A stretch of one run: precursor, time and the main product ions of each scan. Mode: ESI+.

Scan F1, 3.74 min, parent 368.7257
strong (>30%): 366.1381 367.2080 367.1455 280.1684 184.0757
medium (5-30%): 104.1056 124.9993 351.1820 353.2019 258.1193 317.1680 155.1086 207.1478 270.1740 163.1156 208.0559 255.0679 270.2263 271.0866 317.6781 260.1095 278.0741 121.1008 200.0793 223.0951 269.1260 271.1652 279.1958

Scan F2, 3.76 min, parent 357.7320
strong (>30%): 184.0738 269.1725 163.0748 104.1068 105.0319
medium (5-30%): 349.1775 343.1564 162.0210 349.6840 116.0150 124.9989 348.6862 258.1060 255.1883 306.1741 335.1044 166.0591 185.0746 101.0937 319.2190 268.1563 313.8625 105.1108 106.0424 248.8102 260.1544 260.1768
weak (<5%): 143.0955

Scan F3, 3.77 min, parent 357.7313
strong (>30%): 163.0756 184.0736 269.1739
medium (5-30%): 105.0337 104.1065 349.1815 162.0232 164.0235 269.2893 109.0942 339.2153 127.0780 147.1186 119.0812 139.0724 240.0543 311.1968 325.2089 350.6952 155.1111 159.1208 164.1228 229.0297 106.0506 153.1341 185.0759 307.1769 326.1357

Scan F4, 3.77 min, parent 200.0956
strong (>30%): 155.0154 91.0534
medium (5-30%): 163.1157 187.0764 153.0628 157.0189 183.0896 141.0323 95.0111 101.0597 129.0603 141.0772 143.1106 155.1136 91.0305 155.0715 156.0160 197.9776
weak (<5%): 92.0565

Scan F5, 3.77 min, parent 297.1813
strong (>30%): 279.1364 237.0928 209.1149 194.0716 280.1377 219.0757 223.0760
medium (5-30%): 218.0681 261.1284 221.0990 198.0615 189.0710 152.0614 211.0725 251.1105 257.2491 207.0753 195.0789 263.1609 105.0330 99.0807 168.1151 209.0593 191.1010 193.0764 142.1300 146.0751 147.0427

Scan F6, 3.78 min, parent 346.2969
strong (>30%): 311.2215 293.2114 275.1971 211.1681
medium (5-30%): 312.2274 294.2135 193.1592 212.1749 169.1234 105.0326 149.0977 164.0788 184.1555 328.1819 257.1889 235.1693 106.0349 189.1228 127.1124 133.1028 327.1782 179.0499 276.1972 200.1066 109.1007 159.0648 195.1761 135.0796

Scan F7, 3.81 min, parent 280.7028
strong (>30%): 272.1578 162.0219 229.1592 263.0941 263.1602 251.1397 279.1198 144.0051 244.1253 116.0155
medium (5-30%): 265.1812 227.1440 279.1627 107.0850 188.0512 197.0924 221.1434 131.0867 237.1252 209.1530 209.1932 229.0809 262.1497 122.1094 147.1102 199.1795 245.1527 259.1006

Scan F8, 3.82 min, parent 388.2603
strong (>30%): 249.1847 267.1967
medium (5-30%): 268.1959 151.1109 250.1875 342.2119 133.1007 231.1775 372.2247 371.1815 147.1150 107.0845 111.0460 373.2274 370.1984 99.0805 122.0309 117.0714 135.0805 141.0922 352.2009 215.1794 253.1804 151.0451
weak (<5%): 333.2111 147.0706 269.2081 115.0586

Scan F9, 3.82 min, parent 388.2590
strong (>30%): 267.1956 249.1847
medium (5-30%): 151.1110 268.1972 231.1732 250.1880 133.1008
weak (<5%): 99.0796 251.2003 135.0803 342.2090 372.2186 165.1274 370.2040 91.0535 152.1131 371.1934 232.1770 105.0689 122.0254 107.0490 213.1605 269.2088 111.0441 217.1443 215.1767 149.0967 191.0674

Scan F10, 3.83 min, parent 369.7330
strong (>30%): 184.0717
medium (5-30%): 281.1750 185.0767 124.9986 337.2115 294.1236 267.1948 217.0850 233.0822 367.2099 162.0205 361.6750 283.0975 225.1259 239.1401 290.1410 116.0153 353.1794 135.1174 274.0901 95.0848 123.1155 133.1076 193.1592 325.2350 105.0360 231.1351 351.2175

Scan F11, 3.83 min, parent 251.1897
strong (>30%): 249.1455 137.1378 249.1833 105.0345 185.0451 209.1253 96.0916 175.1473 140.1459 145.0683 193.1758 133.0978 223.0722
medium (5-30%): 167.1266 213.0758 231.1239 132.0543 135.1104 233.0762 135.0688 157.0809 173.0957 197.0052 205.0898 235.1356 247.0539 125.1111 190.1042

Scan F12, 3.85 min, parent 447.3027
strong (>30%): 269.2109 251.2013
medium (5-30%): 251.1606 270.2132 430.2282 252.2039 217.0485 249.0727 233.1911 179.0482 116.0165 190.0619 331.1190 344.2240 137.0958 151.1117 431.2317
weak (<5%): 385.1253 135.1176 105.0694 250.0765 107.0845 145.0619 354.2072 173.0581 119.0852 91.0548 209.0631

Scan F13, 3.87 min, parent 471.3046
strong (>30%): 357.1479 275.2023
medium (5-30%): 293.2140 358.1506 294.2170 453.2447 105.0698 169.0417 189.0312 469.2403 276.2008 179.0470 359.1466 454.2417 143.0275 117.0729 119.0858 378.2224 455.2321 254.1248 134.1120 261.1122 175.1104 188.0757 219.0785 264.1008 378.3355 109.0484

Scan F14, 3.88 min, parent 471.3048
strong (>30%): 357.1469 293.2095 261.1119 275.2008
medium (5-30%): 119.0833 358.1490 233.0789 294.2129 454.2287 309.1516 378.2112 257.1917 137.0633 129.0715 453.2372 159.1133 189.1269 348.6801 239.1792 359.1476 105.0701 131.0441 143.0252 149.0973 173.1245 276.1981 320.0284 367.8137

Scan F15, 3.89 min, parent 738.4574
strong (>30%): 184.0728 143.0874 720.3694 95.0867
medium (5-30%): 661.3787 735.3242 179.0887 547.9818 635.3187 91.0525 159.1270 355.1098 379.2079 412.2353 675.3749 199.1486 456.9080 602.3280 523.5061 584.0921 165.0946 205.1212 371.2075 393.1736 429.7100 488.9504 664.4040 384.8915

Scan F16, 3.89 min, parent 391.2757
strong (>30%): 251.2016 373.2221 269.2113
medium (5-30%): 270.2167 122.0281 245.1357 151.1101 355.2123 169.1213 109.1006 233.1859 135.1158 374.2310 105.0314 227.1305 372.2206 215.1773 258.1007 203.1244 344.2231 231.1149 136.1222 213.1128 375.2272 93.0677 217.1418 228.1339 356.2127

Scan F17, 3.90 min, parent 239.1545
strong (>30%): 163.0754 105.0332
medium (5-30%): 164.0773
weak (<5%): 106.0365

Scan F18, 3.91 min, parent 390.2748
strong (>30%): 251.2001 269.2112
medium (5-30%): 252.2050 270.2124 233.1884 344.2259
weak (<5%): 253.2070 215.1823 122.0265 372.2181 137.0940 355.2061 373.2112 235.2026 135.0796 234.1949 154.1320 191.0813 205.1894 374.2218 119.0833 135.1154

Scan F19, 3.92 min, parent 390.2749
strong (>30%): 269.2113 251.2007
medium (5-30%): 233.1909 252.2078 167.1445 344.2252 228.1367 122.0301 151.1075 153.1290 387.1400 99.0768 135.1147 149.0952 253.1756 373.2093 213.1105 372.2274 128.0707 388.2148 197.0748 311.2262 376.3077 119.0928 270.2161 313.0703 329.1295 119.0473

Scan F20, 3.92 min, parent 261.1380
strong (>30%): 259.0935 226.1262 254.0590 109.1003 110.0848 207.1339 219.0872
medium (5-30%): 123.0749 125.0983 167.0674 184.1593 173.1348 181.1201 220.0860 202.9938 244.1312 105.0313 116.0566 136.1105 139.1121 183.1351 235.1964 142.1334

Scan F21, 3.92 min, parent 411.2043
strong (>30%): 351.1425 409.2189 149.0935 409.2508 122.0302 291.1213 227.1258 269.1357 250.1541 185.1126 93.0714 393.2705 105.0333 161.1308 199.0390 151.1158 131.0857 167.1056 257.1135
medium (5-30%): 123.0810 145.1010 177.1273 331.0910 369.1568 375.2567 376.2576 396.9510 109.0608

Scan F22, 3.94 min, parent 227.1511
strong (>30%): 149.0600 209.1527 191.1020
medium (5-30%): 211.0934 225.1026 225.1478 99.0432 125.0969 149.1331 155.1055 105.0316 121.1003 173.0957 145.9285 184.0970 184.9694 215.1326 95.0866 123.0800 135.0804 166.0616 113.0606 162.0762 201.1710 125.0555 149.0969 152.0608 183.1339

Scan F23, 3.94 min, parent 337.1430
strong (>30%): 335.1864 319.1966 229.0778 299.2501 133.0569 154.0827 217.0937 335.1479 169.0831 109.0277 142.1300 169.1115 223.1108 317.1149 148.0860 165.1636 290.1173 105.0701 123.1199 152.0657 171.1004 204.1797 300.2242 101.0957 139.0817 183.1083 210.1345 233.0883

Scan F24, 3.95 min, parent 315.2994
strong (>30%): 149.0596 212.2011 105.0342
medium (5-30%): 213.2039 106.0370 150.0613 225.2243 165.1267 240.1990 264.1299 279.1593 167.1112 209.1515 256.0055 271.0539 107.0491 149.1306 232.9669 275.1016 111.0234 125.0956 131.0486 184.1564 267.0882 117.0742 178.0801 225.0960 230.1865

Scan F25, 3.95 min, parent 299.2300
strong (>30%): 130.0495 147.0764 153.1259 282.1713 129.0664
medium (5-30%): 253.1948 98.0681 103.0743 170.1515 135.1137 189.1269 283.1622 148.0666 276.1083 257.2457 267.1467 148.0835 155.1053 263.1808 183.0438 200.0840 207.0964 125.1334 199.1093 206.0905 267.2182 111.0151 127.0063

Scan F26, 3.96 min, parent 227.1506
strong (>30%): 149.0572 209.1510 105.0359
medium (5-30%): 191.1362 169.9787 125.1028 109.0974 191.1060 127.0779 157.0534 161.1359 170.1197 121.1117 127.1144 161.9394 179.0018 181.9478 207.0962 108.0851 141.0940 155.0862 155.1113 158.0466 186.9511 205.0812 208.1103 116.9945 153.0872

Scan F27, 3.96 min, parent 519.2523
strong (>30%): 517.2926 321.2403
medium (5-30%): 339.2518 145.0986 303.2315 179.0480 340.2520 295.2643 131.0864 262.1123 157.0957 123.0779 105.0690 119.0844 304.2262 261.1109 162.0205 211.0230 265.1485 334.1041 147.1197 296.0941 303.2840 237.0417 326.1354 130.0785 193.1259 226.1800

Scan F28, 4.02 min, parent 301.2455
strong (>30%): 130.0495 147.0762 129.0665 137.1320
medium (5-30%): 172.1688 131.0538 137.0538 284.1870 283.2031 141.0866 127.1116 146.0654 158.0867 114.0648 156.1504 135.0157 238.1728 245.0892 93.0677 96.0838 212.0787 253.1031 285.0331 138.1314 139.1146 141.0677 175.1026 192.0996

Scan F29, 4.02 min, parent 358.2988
strong (>30%): 163.0753 105.0323
medium (5-30%): 299.1876 321.1698 209.0810 240.1097 179.1483 201.1682 143.0916 144.1029 216.0843 298.1506 151.0768 236.0817 262.1368 313.0741 330.1369 187.1078 341.2578 111.0821 112.9887 270.1643 285.1069 323.2124 356.2234 137.1329 155.1048 93.0696

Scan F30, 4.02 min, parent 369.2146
strong (>30%): 253.1960 351.1613 213.1625 271.2017
medium (5-30%): 197.1306 254.1970 367.2073 171.1196 145.1014 129.0670 169.1029 168.0919 272.2059 211.1431 157.1003 152.1147 247.1446 271.0899 209.1098 238.1850 367.1443 353.1979 204.0520 311.1335 194.1026 105.0683 109.0630 117.0720

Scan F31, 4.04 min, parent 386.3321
strong (>30%): 351.2195 236.0738 315.1912 334.2264 163.1127 116.0632 309.2014 285.2380 384.2656 131.0924 333.2079 107.0843 189.1680 111.0822 255.1443 106.0342 121.1031 266.0806 280.6896 368.9739 125.0979 163.0802 259.1934 337.1203 97.0666 129.0806 145.0138 165.1228

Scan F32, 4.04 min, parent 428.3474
strong (>30%): 236.0855 310.1178 144.0987 175.1368 252.1110 345.1622 426.2018 105.0681 310.1511 97.0999 125.0956 165.0910 180.9972 211.1453 225.1976 229.1411 276.2108 338.1249 393.2613 137.0960 143.1059 146.0559 175.0500 197.1058 213.0730 275.1182 321.0750 93.0715

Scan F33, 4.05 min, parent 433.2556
strong (>30%): 155.0703 389.1803 217.1072
medium (5-30%): 111.0445 173.0806 390.1837 345.1528 113.0589 227.1277 156.0731 127.0750 245.1385 261.1331 199.0963
weak (<5%): 218.1103 401.2177 101.0601 213.1105

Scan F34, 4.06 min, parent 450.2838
strong (>30%): 433.2062
medium (5-30%): 434.2108 155.0700 127.0733 111.0427 236.0778 435.2134
weak (<5%): 113.0576 101.0594 227.1272 217.1076 389.1800 413.2168 163.0706

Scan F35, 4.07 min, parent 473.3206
strong (>30%): 163.0755 239.1281 105.0334 179.0481 295.2247
medium (5-30%): 277.2161 117.0921 296.2276 279.2315 261.1090 278.2216 179.1434 456.2390 161.1337 162.0223 95.0852 455.2622 105.0698
weak (<5%): 180.0534 370.2430 123.0416 145.1022 91.0550 380.2268 258.0951 280.2348 259.2076 139.0780

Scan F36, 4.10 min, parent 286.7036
strong (>30%): 162.0224 251.1961
medium (5-30%): 116.0152 162.1108 269.1737 256.1580 235.1607 145.0593 284.1307 236.1794 143.0954 267.0751 163.1181 209.0005 221.1580 242.1349 103.0702 217.0966 241.0996 267.1528 269.2129 283.2701 135.1104 144.0094 233.2097 264.1136 268.2070 276.1643

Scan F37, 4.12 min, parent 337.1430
strong (>30%): 335.1825 133.0614 271.1848 175.1078 139.0770 251.1205 335.0898 321.1720 207.1335 288.2273 124.0825 177.0918 179.0897 189.0940 239.9679 289.1479 131.0555 163.0750 193.0846 193.1177 205.1154 319.1539 321.2031 138.1337 197.1001 226.0964 231.1708 278.1437

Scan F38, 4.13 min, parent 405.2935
strong (>30%): 387.2379 388.2397 245.1377
medium (5-30%): 227.1283 217.1434 369.2274 171.1005 189.1119 370.2282 389.2440 246.1391 143.1063
weak (<5%): 125.0950 313.2015 97.1008 218.1456 199.1328 126.0988 285.1700 107.0873 295.1932 237.1461 228.1288 172.1031 403.2470 371.2281

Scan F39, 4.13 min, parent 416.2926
strong (>30%): 277.2165 295.2266 259.2061
medium (5-30%): 278.2189 297.2353 296.2299 260.2106 370.2373 401.2610 161.1313 398.2388 179.1412 241.1951 400.2542 195.1384 302.1432 163.1121 279.2322 119.0852 122.0264 141.1229 135.1196 159.1170 208.0695 130.0787 161.0957 355.1827
weak (<5%): 111.0843

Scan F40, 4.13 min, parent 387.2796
strong (>30%): 369.2275 385.2803 135.0823 171.1002 125.0941 245.1329 189.1093 143.1060 366.1685 385.2131 313.1989 384.2732 295.2410 125.0534 153.0908 162.0219 243.0300 367.2439 195.1380
medium (5-30%): 203.0677 255.2078 122.0392 205.1612 337.1813 337.2810 129.0513 147.1174 173.1193

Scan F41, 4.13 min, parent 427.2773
strong (>30%): 425.2546 425.2142 377.2707 367.1507 130.0741
medium (5-30%): 349.6610 161.0276 303.3709 415.6739 237.0512 284.1176 389.0883 202.1141 240.0636 323.2662 341.2469 361.6552 425.6706 106.0711 249.1899 309.2047 324.1891 357.1585 407.2239 119.0834 139.1123 203.0847 209.1534

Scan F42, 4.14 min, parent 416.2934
strong (>30%): 277.2166 295.2265
medium (5-30%): 259.2048 278.2193 296.2313 161.1326 370.2408 163.1117 241.1953 260.2105 151.1116 139.0750 145.1020 398.2336
weak (<5%): 399.2224 179.1427 279.2271 122.0257 371.2417 119.0864 99.0802 157.0851 105.0703 169.1192 400.2416 121.1012 231.2122 353.2215

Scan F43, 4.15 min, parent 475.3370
strong (>30%): 179.0483
medium (5-30%): 179.1429 162.0213 279.2313 197.1530 161.1315 297.2421 180.0506
weak (<5%): 180.1473 116.0163 459.2596 457.2747 181.0446 119.0859 441.2503 135.1170 280.2360 95.0850

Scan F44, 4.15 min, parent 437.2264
strong (>30%): 435.2359 435.2668 435.2740 377.1640 227.1261
medium (5-30%): 275.0860 421.2049 154.0729 227.0871 233.0750 377.2189 167.1138 236.0818 261.1496 129.0196 153.0628 201.1965 393.2001 97.0666 194.1027 276.1018 98.0564 104.0556 235.1463 381.2378 247.1447 279.0532 313.9155

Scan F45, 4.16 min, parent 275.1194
strong (>30%): 233.1067 267.1306 125.1008 135.1206 179.1617 241.1492 241.1955 254.1163 161.1379 234.1977 176.0827 202.0378 158.0593 176.0431 149.0953 191.0732 255.2121 268.1161 217.0909 253.1095 259.2074 264.0331 97.0647 111.0486 165.9926 176.9993 256.1870 257.2573

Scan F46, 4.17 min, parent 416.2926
strong (>30%): 277.2153 295.2262 179.1421 259.2048
medium (5-30%): 197.1508 161.1334 279.2274 278.2209 241.1967 122.0273 296.2316 117.0683 175.1104 151.1106 143.0719 297.1750 198.1597 399.2160 159.1184 135.1144 297.2408 119.0856 139.0788 181.0492 151.1467 414.2298 133.0972 145.0969

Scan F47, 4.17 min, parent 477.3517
strong (>30%): 459.2900 179.0477 162.0194 475.2803 263.2370 299.2571 313.2211
medium (5-30%): 442.2590 281.2491 181.0441 279.2314 109.1004 179.1424 116.0152 460.2849 457.2449 91.0523 161.1295 283.1475 157.0997 133.1004 145.0604 180.1405 180.0383 300.2632 164.0190 303.1528 297.2406

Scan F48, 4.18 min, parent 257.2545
strong (>30%): 163.0758 105.0334 147.1155
medium (5-30%): 164.0787 119.0855 109.1025 123.1155 215.1782 118.1006 128.0594 175.0684 179.0898 105.0701 167.1241 141.0938 189.1570 217.0880 149.1335 98.9760 153.1243 175.1472 117.0902 121.0983 128.1089 129.0670 165.0766 196.1801 202.1762

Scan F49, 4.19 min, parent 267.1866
strong (>30%): 249.1428 163.1538 149.0589 242.1319 192.1465 196.0938 210.0914 248.1178 171.1135 224.0890 249.1773 265.1434 256.1424 95.0867 105.0253 107.0871 207.1394 245.0488 245.1048 247.0228 123.0449 185.0641 203.1442 250.0946 206.0677 225.1110 229.0598 231.1377

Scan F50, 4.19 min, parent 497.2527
strong (>30%): 261.1100
medium (5-30%): 383.1648 262.1147 301.2124 179.0490 259.0948 319.2298
weak (<5%): 320.2310 437.1788 105.0721 479.2464 273.2226 159.1183 131.0876 117.0698 205.1226 260.0933 303.2309 479.3246 461.3210 494.3178 287.1686 283.2056 495.2972 357.1885 387.2707 459.3123 169.1168

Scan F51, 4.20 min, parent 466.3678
strong (>30%): 412.2842 430.2954 337.2532
medium (5-30%): 413.2845 431.2985 107.0850 448.2995 261.1078 429.2380 209.1315 227.1442 259.0942 449.3052 414.2901 175.1131 119.0825 338.2483 223.1228 163.0598 183.1084 96.0930 187.1132 211.1607 155.0839 225.1080 197.0750 317.1398 320.2621

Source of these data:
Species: Homo sapiens
Acquired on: maXis
Preparation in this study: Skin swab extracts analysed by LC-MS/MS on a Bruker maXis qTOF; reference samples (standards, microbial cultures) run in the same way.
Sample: material: skin swab
Data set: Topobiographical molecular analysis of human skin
